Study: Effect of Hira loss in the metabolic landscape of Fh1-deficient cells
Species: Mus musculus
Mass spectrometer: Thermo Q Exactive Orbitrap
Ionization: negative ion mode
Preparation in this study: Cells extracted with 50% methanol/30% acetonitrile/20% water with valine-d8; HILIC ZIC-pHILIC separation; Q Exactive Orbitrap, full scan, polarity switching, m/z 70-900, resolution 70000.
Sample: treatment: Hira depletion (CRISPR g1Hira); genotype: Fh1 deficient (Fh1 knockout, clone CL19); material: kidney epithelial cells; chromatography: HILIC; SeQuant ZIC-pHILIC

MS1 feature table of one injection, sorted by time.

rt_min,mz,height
3.98,150.017,5.2e5
3.98,127.997,4.2e5
3.98,128.027,3.6e5
3.98,490.149,3.4e5
3.98,128.045,2.8e5
3.98,128.046,2.1e5
3.98,282.099,2.1e5
3.98,74.991,1.8e5
3.98,307.167,1.6e5
4.00,129.033,8.3e5
4.00,131.085,2.3e5
4.00,82.030,2.1e5
4.00,275.093,1.2e5
4.00,641.173,9.4e4
4.02,265.149,4.3e5
4.02,73.029,3.9e5
4.02,130.082,2.9e5
4.02,80.965,2.9e5
4.02,325.157,1.4e5
4.02,299.008,1.2e5
4.04,227.961,8.1e5
4.04,78.919,2.2e5
4.04,510.247,2.1e5
4.04,185.155,1.8e5
4.04,210.077,1.7e5
4.04,297.010,1.5e5
4.04,215.093,1.4e5
4.04,185.094,1.2e5
4.04,132.094,1.1e5
4.06,430.085,1.5e5
4.06,325.185,1.2e5
4.06,366.168,1.1e5
4.06,428.171,8.9e4
4.08,126.905,6.7e5
4.08,127.997,4.2e5
4.08,214.072,1.3e5
4.08,422.220,9.9e4
4.08,199.073,8.4e4
4.10,303.998,3.1e5
4.10,303.001,3.0e5
4.10,297.048,2.5e5
4.10,131.010,9.4e4
4.10,327.998,8.2e4
4.11,128.074,2.8e5
4.11,379.979,2.3e5
4.11,147.049,1.7e5
4.11,213.186,9.1e4
4.11,215.838,8.1e4
4.13,127.999,2.7e5
4.13,122.976,1.1e5
4.13,171.020,8.9e4
4.15,92.022,1.1e5
4.17,140.987,3.0e5
4.17,317.080,2.0e5
4.17,294.120,1.1e5
4.19,165.077,1.9e5
4.19,145.014,1.1e5
4.19,175.061,9.2e4
4.21,73.029,4.0e5
4.21,116.929,2.9e5
4.21,71.014,2.4e5
4.21,167.054,1.1e5
4.23,208.029,4.9e5
4.23,253.051,2.9e5
4.23,130.082,2.4e5
4.23,130.051,1.3e5
4.25,189.088,2.3e5
4.27,93.035,1.1e6
4.27,116.072,6.0e5
4.27,178.072,4.1e5
4.27,238.128,2.9e5
4.27,115.921,1.4e5
4.27,139.052,1.1e5
4.27,80.012,8.2e4
4.29,269.104,3.5e5
4.29,130.082,3.4e5
4.29,71.014,3.2e5
4.29,195.045,2.0e5
4.29,317.140,1.1e5
4.29,130.048,9.1e4
4.29,255.088,9.1e4
4.31,130.093,4.0e5
4.31,241.072,3.5e5
4.31,328.156,3.3e5
4.31,342.135,2.7e5
4.31,239.093,2.5e5
4.31,224.791,1.7e5
4.31,170.102,1.5e5
4.31,125.901,1.5e5
4.31,275.093,1.4e5
4.31,231.088,1.1e5
4.31,110.072,1.0e5
4.31,247.138,9.1e4
4.33,138.020,8.6e5
4.33,144.030,5.2e5
4.33,304.053,4.5e5
4.33,126.020,3.3e5
4.33,386.183,2.6e5
4.33,132.092,2.2e5
4.33,222.792,2.0e5
